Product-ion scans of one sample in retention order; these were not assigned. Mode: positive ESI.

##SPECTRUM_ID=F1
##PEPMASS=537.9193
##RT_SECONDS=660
Ion m/z | relative abundance
129.9871 | 197
175.9443 | 145
178.8867 | 136
197.9760 | 116
199.0023 | 143
200.9523 | 1000
282.3185 | 188
381.8175 | 116
383.8852 | 125
399.2031 | 127
417.3335 | 113
432.2178 | 129
516.3419 | 143
517.3327 | 122
$$$$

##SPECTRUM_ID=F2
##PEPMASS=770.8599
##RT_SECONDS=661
Ion m/z | relative abundance
127.0491 | 109
158.9659 | 130
174.9454 | 111
184.0730 | 264
186.0809 | 98
226.9519 | 1000
227.9510 | 184
294.9394 | 203
362.9264 | 795
363.9288 | 134
430.9169 | 476
472.9022 | 128
619.5229 | 100
634.8615 | 162
$$$$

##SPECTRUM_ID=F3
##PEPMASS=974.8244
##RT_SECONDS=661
Ion m/z | relative abundance
200.9556 | 245
226.9536 | 1000
228.9544 | 279
276.9509 | 162
336.9221 | 328
362.9228 | 185
423.1106 | 165
430.9193 | 410
498.8989 | 430
566.8951 | 256
579.3068 | 157
634.8743 | 345
649.8286 | 157
690.8384 | 168
$$$$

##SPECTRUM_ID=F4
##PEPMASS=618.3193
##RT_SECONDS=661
Ion m/z | relative abundance
150.1245 | 192
158.9608 | 234
183.0121 | 195
218.9158 | 201
226.9548 | 225
315.0558 | 535
317.0548 | 264
333.0520 | 340
335.0711 | 328
354.9469 | 219
521.2238 | 1000
522.2190 | 258
523.2251 | 325
524.2071 | 246
$$$$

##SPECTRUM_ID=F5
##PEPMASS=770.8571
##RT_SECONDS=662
Ion m/z | relative abundance
150.1307 | 76
158.9652 | 76
184.0751 | 285
185.0721 | 76
226.9538 | 1000
227.9532 | 76
228.9580 | 76
362.9273 | 449
414.2742 | 94
430.9143 | 246
498.9037 | 102
601.3162 | 81
624.8397 | 76
768.5922 | 126
$$$$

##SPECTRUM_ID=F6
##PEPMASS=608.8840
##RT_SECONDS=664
Ion m/z | relative abundance
150.1294 | 120
181.9502 | 125
200.9529 | 1000
202.9665 | 97
226.9491 | 314
235.1448 | 132
268.9679 | 114
270.1507 | 109
270.9773 | 208
336.9271 | 236
371.1565 | 101
385.2827 | 128
393.2258 | 95
489.8387 | 102
$$$$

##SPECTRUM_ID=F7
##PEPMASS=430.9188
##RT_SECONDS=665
Ion m/z | relative abundance
90.9780 | 128
123.0435 | 122
158.9656 | 1000
159.9586 | 122
161.1539 | 89
170.0708 | 96
178.9961 | 111
226.9522 | 165
236.9733 | 128
292.8993 | 80
294.9499 | 83
311.2957 | 122
327.1674 | 98
405.9759 | 87
$$$$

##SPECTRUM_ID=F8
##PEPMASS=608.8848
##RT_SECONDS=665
Ion m/z | relative abundance
54.9480 | 89
135.0038 | 163
158.9634 | 225
200.9523 | 1000
226.9520 | 125
227.9528 | 76
235.1205 | 79
270.9790 | 248
294.9411 | 83
333.2465 | 76
336.9304 | 91
378.9186 | 86
606.3969 | 82
607.3289 | 84
$$$$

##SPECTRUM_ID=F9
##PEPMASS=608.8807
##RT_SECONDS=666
Ion m/z | relative abundance
129.9912 | 112
132.9897 | 100
135.0043 | 189
158.9648 | 143
200.9539 | 1000
203.0717 | 126
226.9524 | 395
229.0812 | 104
265.9594 | 112
268.9389 | 112
270.9827 | 153
336.9298 | 330
337.9388 | 100
450.8942 | 96
$$$$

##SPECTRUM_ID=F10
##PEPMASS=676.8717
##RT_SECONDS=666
Ion m/z | relative abundance
200.9544 | 543
226.9508 | 399
265.9607 | 320
268.9552 | 196
270.9786 | 684
336.9300 | 1000
362.9159 | 488
403.1822 | 199
404.9149 | 553
430.9232 | 192
472.8982 | 533
474.9377 | 241
532.8616 | 206
607.4570 | 192
$$$$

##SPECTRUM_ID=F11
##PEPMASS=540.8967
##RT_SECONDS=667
Ion m/z | relative abundance
135.0018 | 471
150.1320 | 162
158.9761 | 162
200.9540 | 1000
226.9536 | 274
227.9651 | 151
265.9688 | 202
266.9680 | 128
270.9745 | 121
271.9859 | 118
333.9592 | 137
336.9279 | 654
405.9322 | 128
414.2625 | 123
$$$$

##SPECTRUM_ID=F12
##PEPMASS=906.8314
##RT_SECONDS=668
Ion m/z | relative abundance
158.9678 | 424
200.9506 | 186
226.9489 | 567
270.9731 | 165
291.0569 | 210
325.0694 | 195
327.0531 | 152
336.9377 | 146
362.9292 | 473
430.9201 | 1000
498.9086 | 329
532.8394 | 168
566.8904 | 805
574.3995 | 159
$$$$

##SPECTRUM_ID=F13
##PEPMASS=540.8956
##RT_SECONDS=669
Ion m/z | relative abundance
132.9875 | 142
135.0048 | 387
158.9686 | 252
176.9917 | 157
200.9537 | 1000
201.9616 | 238
202.9900 | 140
209.0767 | 150
218.9250 | 140
226.9517 | 208
266.2662 | 150
270.9808 | 265
310.9275 | 185
537.6022 | 177
$$$$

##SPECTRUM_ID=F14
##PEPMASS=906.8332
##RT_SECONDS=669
Ion m/z | relative abundance
176.0662 | 145
191.0298 | 162
226.9528 | 372
294.9411 | 202
347.0655 | 135
352.8958 | 152
362.9340 | 581
430.9139 | 1000
498.9047 | 372
499.9058 | 185
566.8903 | 282
583.8624 | 177
608.9050 | 165
634.8771 | 170
$$$$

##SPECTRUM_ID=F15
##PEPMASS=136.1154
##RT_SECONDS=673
Ion m/z | relative abundance
93.0724 | 28
94.0658 | 52
94.0807 | 42
103.0539 | 32
106.0660 | 165
107.0715 | 55
115.0518 | 29
118.0656 | 76
119.0767 | 31
120.0818 | 479
121.0902 | 1000
122.0930 | 116
134.0981 | 190
136.1134 | 259
$$$$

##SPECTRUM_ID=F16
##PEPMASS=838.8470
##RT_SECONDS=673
Ion m/z | relative abundance
158.9669 | 166
200.9521 | 150
226.9519 | 584
227.9559 | 161
285.0576 | 164
294.9377 | 341
362.8835 | 177
362.9262 | 724
382.3044 | 147
430.9171 | 1000
431.9198 | 295
498.8978 | 257
541.8294 | 150
836.6105 | 150
$$$$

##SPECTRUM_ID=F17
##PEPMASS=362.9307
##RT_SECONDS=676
Ion m/z | relative abundance
150.1269 | 153
158.9659 | 1000
159.0134 | 84
159.9710 | 168
160.0365 | 238
160.9744 | 188
226.9540 | 940
230.0555 | 663
231.0580 | 203
232.0573 | 183
240.0527 | 208
241.0559 | 228
307.2356 | 203
341.1212 | 178
$$$$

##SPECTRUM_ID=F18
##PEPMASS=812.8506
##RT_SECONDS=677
Ion m/z | relative abundance
135.0283 | 135
136.0988 | 131
150.1291 | 1000
151.1063 | 135
226.9548 | 248
270.9771 | 381
336.9268 | 261
379.9184 | 133
401.9520 | 248
553.9259 | 128
562.2332 | 126
608.8774 | 243
750.5506 | 126
767.4979 | 128
$$$$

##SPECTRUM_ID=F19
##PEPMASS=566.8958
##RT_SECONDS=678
Ion m/z | relative abundance
151.9688 | 64
158.9637 | 444
226.9529 | 1000
227.9572 | 114
263.1574 | 61
271.1166 | 62
282.9814 | 64
294.9394 | 94
315.0076 | 65
362.9364 | 78
366.0025 | 64
430.8913 | 61
529.3021 | 80
532.8380 | 69
$$$$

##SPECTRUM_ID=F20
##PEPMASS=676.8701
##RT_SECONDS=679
Ion m/z | relative abundance
135.0056 | 212
200.9521 | 1000
226.9557 | 303
265.9623 | 145
270.9762 | 203
271.0084 | 131
271.9854 | 99
335.9219 | 103
336.9282 | 374
399.8558 | 115
405.9356 | 106
406.9507 | 96
527.8880 | 108
584.9246 | 97
$$$$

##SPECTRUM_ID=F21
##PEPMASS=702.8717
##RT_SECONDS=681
Ion m/z | relative abundance
158.9648 | 163
205.0959 | 71
225.8486 | 86
226.9529 | 1000
227.9555 | 92
228.9637 | 73
239.9761 | 68
276.9612 | 64
294.9420 | 225
362.9279 | 308
384.8575 | 65
430.9137 | 231
518.4570 | 74
614.8071 | 72
$$$$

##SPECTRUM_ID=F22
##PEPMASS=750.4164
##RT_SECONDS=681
Ion m/z | relative abundance
135.0078 | 107
270.9764 | 181
281.9380 | 111
362.9424 | 129
363.9345 | 113
419.2025 | 137
593.8781 | 113
613.2881 | 113
623.4232 | 121
709.3802 | 1000
710.3817 | 408
711.3860 | 463
712.3771 | 135
740.8621 | 111
$$$$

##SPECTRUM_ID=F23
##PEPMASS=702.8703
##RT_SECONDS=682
Ion m/z | relative abundance
150.1297 | 100
158.9645 | 113
226.9531 | 1000
227.9593 | 122
228.9549 | 67
270.9893 | 61
294.9400 | 185
294.9845 | 55
326.8944 | 101
362.9237 | 161
430.9143 | 185
431.9130 | 56
546.7702 | 60
637.4965 | 64
$$$$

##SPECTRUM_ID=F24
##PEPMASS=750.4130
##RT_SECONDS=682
Ion m/z | relative abundance
135.0033 | 152
158.9662 | 248
201.9588 | 128
226.9512 | 331
227.9613 | 128
270.9672 | 306
298.1719 | 123
343.9213 | 121
600.8600 | 128
709.3798 | 917
709.4470 | 150
710.3855 | 510
711.3873 | 1000
712.3788 | 280
$$$$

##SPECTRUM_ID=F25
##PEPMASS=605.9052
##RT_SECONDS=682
Ion m/z | relative abundance
129.9879 | 192
158.9593 | 101
200.9543 | 1000
226.9524 | 274
230.9981 | 99
265.9656 | 130
268.9377 | 99
331.9151 | 102
333.0037 | 123
336.9296 | 281
354.8651 | 110
370.8928 | 104
424.8776 | 114
449.2985 | 102
$$$$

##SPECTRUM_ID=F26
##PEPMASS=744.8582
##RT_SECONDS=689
Ion m/z | relative abundance
135.0048 | 522
150.9795 | 227
200.9561 | 324
226.9554 | 461
243.9512 | 224
265.9662 | 328
268.9554 | 224
270.9790 | 418
336.9293 | 1000
337.9611 | 194
338.9570 | 211
404.9191 | 381
472.9047 | 211
582.8725 | 187
$$$$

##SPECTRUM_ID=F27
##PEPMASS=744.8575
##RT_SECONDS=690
Ion m/z | relative abundance
135.0026 | 311
151.0384 | 189
158.9670 | 284
181.0848 | 225
200.9552 | 802
265.9630 | 195
270.9770 | 482
336.9248 | 1000
363.9391 | 204
404.9098 | 296
406.9556 | 358
472.9070 | 204
474.9584 | 243
483.3475 | 349
$$$$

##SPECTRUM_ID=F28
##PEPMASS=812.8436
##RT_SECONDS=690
Ion m/z | relative abundance
150.1295 | 1000
226.9543 | 114
270.9820 | 165
401.9451 | 122
404.9139 | 215
430.9103 | 133
469.9501 | 110
472.9065 | 135
474.9455 | 232
537.3234 | 108
540.8950 | 319
608.8701 | 131
678.8776 | 106
748.8697 | 112
$$$$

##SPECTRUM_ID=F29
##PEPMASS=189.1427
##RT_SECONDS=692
Ion m/z | relative abundance
134.0994 | 1000
135.1017 | 153
146.1007 | 158
148.1154 | 158
149.0931 | 124
149.1231 | 504
150.1252 | 190
155.0615 | 129
158.1021 | 119
160.1154 | 108
172.1150 | 137
174.1286 | 106
187.1336 | 113
189.1452 | 219
$$$$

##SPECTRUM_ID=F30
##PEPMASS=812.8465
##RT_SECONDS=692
Ion m/z | relative abundance
135.0059 | 157
150.1297 | 1000
151.1322 | 180
158.9674 | 146
200.9567 | 234
226.9523 | 292
270.9843 | 128
336.9257 | 198
354.9410 | 82
469.9359 | 85
470.9243 | 87
472.8942 | 131
540.7943 | 85
553.2265 | 87
$$$$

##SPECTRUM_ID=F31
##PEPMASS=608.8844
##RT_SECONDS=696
Ion m/z | relative abundance
129.9935 | 111
135.0024 | 241
158.9697 | 97
177.1241 | 73
197.9711 | 63
200.9521 | 1000
226.9544 | 165
227.9592 | 79
265.9578 | 79
270.8320 | 63
276.9349 | 65
336.9240 | 118
543.5082 | 69
606.4032 | 76
$$$$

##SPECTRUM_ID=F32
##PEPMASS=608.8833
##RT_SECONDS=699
Ion m/z | relative abundance
129.9907 | 94
132.9897 | 83
135.0021 | 82
200.9542 | 1000
226.9537 | 233
265.9629 | 215
270.9774 | 332
299.0998 | 88
336.9264 | 281
355.0695 | 223
357.0646 | 79
359.8264 | 80
415.0358 | 107
569.4100 | 86
$$$$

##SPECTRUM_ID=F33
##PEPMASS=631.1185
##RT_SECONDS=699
Ion m/z | relative abundance
158.9629 | 495
216.9181 | 103
226.9538 | 1000
237.1080 | 91
294.9422 | 186
336.9366 | 117
362.9230 | 107
453.2037 | 95
495.1605 | 99
627.4288 | 93
628.5509 | 109
629.4393 | 121
629.5275 | 95
631.1158 | 293
$$$$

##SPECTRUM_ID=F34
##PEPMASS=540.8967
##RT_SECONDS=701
Ion m/z | relative abundance
129.9891 | 188
135.0031 | 262
158.9672 | 202
166.1231 | 96
174.9666 | 112
197.9736 | 116
200.9543 | 1000
202.9949 | 106
226.9534 | 120
269.0464 | 96
270.9763 | 132
367.2029 | 102
424.8770 | 108
537.6127 | 92
$$$$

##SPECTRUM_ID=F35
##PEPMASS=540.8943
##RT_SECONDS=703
Ion m/z | relative abundance
129.9903 | 242
132.9667 | 158
135.0017 | 501
158.9639 | 250
164.9274 | 117
200.9534 | 1000
201.9557 | 124
213.1042 | 122
226.9511 | 221
266.9613 | 111
270.9868 | 153
349.2635 | 113
361.2627 | 129
538.6238 | 120
$$$$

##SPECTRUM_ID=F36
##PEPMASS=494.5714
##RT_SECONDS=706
Ion m/z | relative abundance
122.0964 | 35
150.1323 | 49
151.1338 | 47
156.1362 | 43
226.9540 | 67
228.0406 | 53
242.2851 | 47
307.1845 | 39
318.7922 | 52
395.1632 | 46
408.8009 | 43
415.8080 | 38
461.0686 | 51
494.5656 | 1000
$$$$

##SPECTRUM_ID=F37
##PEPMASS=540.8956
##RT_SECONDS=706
Ion m/z | relative abundance
129.9922 | 182
135.0055 | 466
158.9646 | 253
198.9863 | 171
200.9545 | 1000
202.9870 | 113
203.0692 | 143
221.9748 | 107
226.9517 | 309
243.9435 | 146
270.2857 | 127
270.9795 | 143
351.1936 | 157
537.3235 | 124
$$$$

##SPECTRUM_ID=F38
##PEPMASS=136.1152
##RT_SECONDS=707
Ion m/z | relative abundance
91.0555 | 30
93.0620 | 31
94.0675 | 30
103.0600 | 34
106.0666 | 196
107.0701 | 79
108.0801 | 36
117.0600 | 29
118.0704 | 52
120.0819 | 420
121.0899 | 1000
122.0928 | 112
134.0988 | 178
136.1142 | 324
$$$$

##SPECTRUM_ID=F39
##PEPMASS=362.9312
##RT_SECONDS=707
Ion m/z | relative abundance
90.9792 | 240
123.0811 | 183
148.9760 | 176
158.9656 | 1000
226.9592 | 531
226.9985 | 158
230.0553 | 262
230.0743 | 247
240.0501 | 161
240.2814 | 169
242.0545 | 204
246.1160 | 230
343.3123 | 154
350.1456 | 140
$$$$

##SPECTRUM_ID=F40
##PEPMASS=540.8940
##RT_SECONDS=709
Ion m/z | relative abundance
135.0057 | 423
158.9650 | 232
200.9532 | 1000
201.9671 | 137
221.9891 | 137
226.9539 | 927
265.9706 | 121
270.9785 | 385
337.1929 | 151
358.3486 | 146
362.8344 | 135
497.5643 | 175
535.1747 | 143
537.6209 | 159
$$$$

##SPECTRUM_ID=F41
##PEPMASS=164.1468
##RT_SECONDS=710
Ion m/z | relative abundance
91.0590 | 65
106.0721 | 62
107.0758 | 76
108.0823 | 96
120.0829 | 122
121.0934 | 60
132.0843 | 91
134.0982 | 650
135.1058 | 1000
136.1115 | 157
148.1138 | 142
149.1216 | 105
150.1239 | 59
164.1458 | 110
$$$$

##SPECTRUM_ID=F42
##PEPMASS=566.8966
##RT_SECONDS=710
Ion m/z | relative abundance
158.9647 | 358
158.9992 | 63
176.0769 | 55
197.0901 | 66
226.9532 | 1000
227.0057 | 66
227.9558 | 113
228.9669 | 62
290.9786 | 74
294.9359 | 70
310.1806 | 50
362.9371 | 56
466.8378 | 58
526.8334 | 72
$$$$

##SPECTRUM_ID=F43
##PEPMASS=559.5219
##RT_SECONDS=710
Ion m/z | relative abundance
142.0483 | 61
146.0298 | 68
147.0054 | 54
158.9644 | 108
200.9552 | 90
216.9236 | 102
226.9537 | 237
227.9622 | 63
242.9233 | 55
308.8747 | 49
355.1576 | 61
423.0460 | 50
438.0685 | 51
559.5176 | 1000
$$$$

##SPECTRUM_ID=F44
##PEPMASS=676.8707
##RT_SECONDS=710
Ion m/z | relative abundance
200.9534 | 1000
226.9523 | 373
227.9598 | 130
265.9619 | 166
266.9714 | 152
268.9346 | 201
270.9779 | 422
314.3480 | 139
336.9274 | 446
430.9251 | 146
447.9075 | 132
481.0788 | 132
495.2679 | 130
605.5166 | 135
$$$$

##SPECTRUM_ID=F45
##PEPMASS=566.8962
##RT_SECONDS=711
Ion m/z | relative abundance
158.9655 | 450
176.9781 | 46
194.0865 | 56
200.9556 | 62
226.9515 | 1000
227.9557 | 128
228.9552 | 49
294.9397 | 54
295.9554 | 63
299.1824 | 42
339.9572 | 44
384.9195 | 40
411.2618 | 44
564.3685 | 41
$$$$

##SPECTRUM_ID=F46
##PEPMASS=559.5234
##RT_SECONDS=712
Ion m/z | relative abundance
135.0053 | 122
158.9668 | 125
216.9285 | 106
218.9203 | 46
219.0630 | 59
226.9480 | 134
321.0336 | 64
366.9052 | 49
434.9242 | 60
446.9089 | 55
491.4565 | 70
526.2888 | 49
557.4399 | 64
559.5172 | 1000
$$$$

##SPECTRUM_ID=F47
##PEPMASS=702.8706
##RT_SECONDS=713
Ion m/z | relative abundance
134.9994 | 81
158.9640 | 186
226.9526 | 1000
227.9588 | 66
228.9561 | 63
230.0273 | 65
294.9405 | 253
310.2881 | 67
361.1067 | 72
362.9230 | 356
363.9393 | 105
430.9105 | 68
431.9201 | 66
637.1108 | 77
$$$$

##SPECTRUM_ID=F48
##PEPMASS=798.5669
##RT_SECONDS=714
Ion m/z | relative abundance
121.0906 | 124
122.0937 | 48
134.9266 | 46
135.1046 | 47
136.1137 | 1000
137.1159 | 161
158.9657 | 55
226.9531 | 65
270.9787 | 44
398.9487 | 45
434.9031 | 48
466.8236 | 45
650.8734 | 69
795.7501 | 44
$$$$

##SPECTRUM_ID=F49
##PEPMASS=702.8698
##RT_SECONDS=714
Ion m/z | relative abundance
90.9794 | 67
158.9649 | 259
226.9516 | 1000
227.9571 | 68
228.9509 | 68
270.9895 | 81
294.9378 | 330
295.9415 | 66
362.9292 | 282
363.9300 | 87
420.9026 | 70
430.9109 | 167
592.8444 | 75
699.3956 | 75
$$$$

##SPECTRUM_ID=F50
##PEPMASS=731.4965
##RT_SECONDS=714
Ion m/z | relative abundance
158.9631 | 87
226.9541 | 147
265.9613 | 86
294.9449 | 129
324.9426 | 92
389.0770 | 89
556.8852 | 95
663.4501 | 171
686.4402 | 258
687.4428 | 1000
688.4454 | 223
688.5524 | 86
689.4491 | 86
698.9325 | 90
$$$$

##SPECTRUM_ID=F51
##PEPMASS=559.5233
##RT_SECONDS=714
Ion m/z | relative abundance
135.0052 | 306
138.0700 | 167
152.0177 | 161
158.9664 | 401
216.9182 | 173
216.9367 | 188
217.9323 | 247
218.9182 | 179
226.9478 | 271
326.8791 | 164
423.2822 | 185
515.2436 | 191
523.3796 | 191
559.5179 | 1000
$$$$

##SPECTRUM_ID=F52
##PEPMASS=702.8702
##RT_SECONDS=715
Ion m/z | relative abundance
145.0309 | 65
158.9669 | 105
160.9771 | 63
175.9578 | 79
226.9517 | 1000
228.9528 | 83
294.9360 | 192
296.9460 | 90
362.9233 | 354
364.9298 | 66
382.2888 | 70
430.9185 | 76
566.8839 | 63
665.3585 | 64
$$$$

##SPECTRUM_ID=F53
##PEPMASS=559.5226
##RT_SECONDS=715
Ion m/z | relative abundance
135.0040 | 217
158.9640 | 367
183.0607 | 177
216.9244 | 462
218.9216 | 312
226.9516 | 404
242.9200 | 168
286.1372 | 171
289.1445 | 174
321.1659 | 190
327.8879 | 199
330.8677 | 193
557.3513 | 168
559.5178 | 1000
$$$$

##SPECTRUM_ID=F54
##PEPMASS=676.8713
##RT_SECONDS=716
Ion m/z | relative abundance
200.9538 | 262
226.9521 | 697
265.9631 | 347
270.9755 | 479
282.1786 | 241
288.1640 | 211
336.9287 | 1000
352.9142 | 211
378.9227 | 224
404.9164 | 762
406.9540 | 452
472.9049 | 323
473.9019 | 241
474.9466 | 255
$$$$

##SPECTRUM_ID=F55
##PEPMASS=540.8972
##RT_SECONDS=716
Ion m/z | relative abundance
132.9874 | 120
135.0047 | 233
158.9638 | 341
161.0251 | 279
184.8936 | 117
193.0899 | 152
197.9771 | 242
200.9532 | 1000
201.9614 | 131
202.9833 | 136
226.9494 | 141
270.9836 | 136
320.1467 | 120
406.8507 | 150
$$$$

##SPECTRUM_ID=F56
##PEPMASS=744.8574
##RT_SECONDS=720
Ion m/z | relative abundance
129.9889 | 289
158.9657 | 230
161.0202 | 237
200.9535 | 742
226.9519 | 307
227.9591 | 199
265.9688 | 453
270.9792 | 457
327.9206 | 279
336.9337 | 1000
362.9276 | 219
404.9135 | 704
435.3151 | 202
582.8649 | 230
$$$$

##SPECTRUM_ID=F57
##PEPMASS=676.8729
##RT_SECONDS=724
Ion m/z | relative abundance
158.9673 | 174
200.9526 | 214
226.9493 | 406
265.9633 | 337
266.9579 | 273
268.9647 | 166
270.9740 | 310
333.9516 | 177
336.9306 | 1000
404.9187 | 388
406.9564 | 310
469.9251 | 217
472.9044 | 380
474.9400 | 356
$$$$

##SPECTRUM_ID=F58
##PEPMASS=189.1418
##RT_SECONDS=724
Ion m/z | relative abundance
91.0554 | 141
106.0804 | 137
106.9039 | 114
134.0970 | 1000
135.1004 | 118
146.0969 | 129
149.1198 | 380
150.1197 | 105
158.1002 | 120
160.1232 | 169
172.1107 | 133
173.0842 | 103
174.1278 | 196
175.1370 | 148
$$$$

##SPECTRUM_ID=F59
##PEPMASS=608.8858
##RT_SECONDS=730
Ion m/z | relative abundance
135.0088 | 167
158.9637 | 88
179.0654 | 91
200.9530 | 1000
201.9529 | 172
226.9532 | 234
265.9593 | 116
270.9811 | 214
294.9500 | 125
335.9769 | 91
336.9263 | 251
356.8882 | 110
402.8624 | 91
607.3389 | 125
$$$$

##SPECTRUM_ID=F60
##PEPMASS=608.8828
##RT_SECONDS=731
Ion m/z | relative abundance
129.9876 | 187
135.0023 | 276
158.9664 | 182
198.9771 | 102
200.9537 | 1000
201.0002 | 112
201.9593 | 102
226.9488 | 280
227.9466 | 118
270.9793 | 295
271.9920 | 127
336.9276 | 208
394.8888 | 118
544.8672 | 112
$$$$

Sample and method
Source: Acropora yongei
MS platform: maXis
Preparation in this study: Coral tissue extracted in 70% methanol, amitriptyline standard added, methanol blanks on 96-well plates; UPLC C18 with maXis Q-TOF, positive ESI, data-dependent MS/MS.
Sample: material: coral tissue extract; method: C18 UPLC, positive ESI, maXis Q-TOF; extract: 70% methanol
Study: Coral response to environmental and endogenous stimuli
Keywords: coral, bleaching, growth, ontogeny
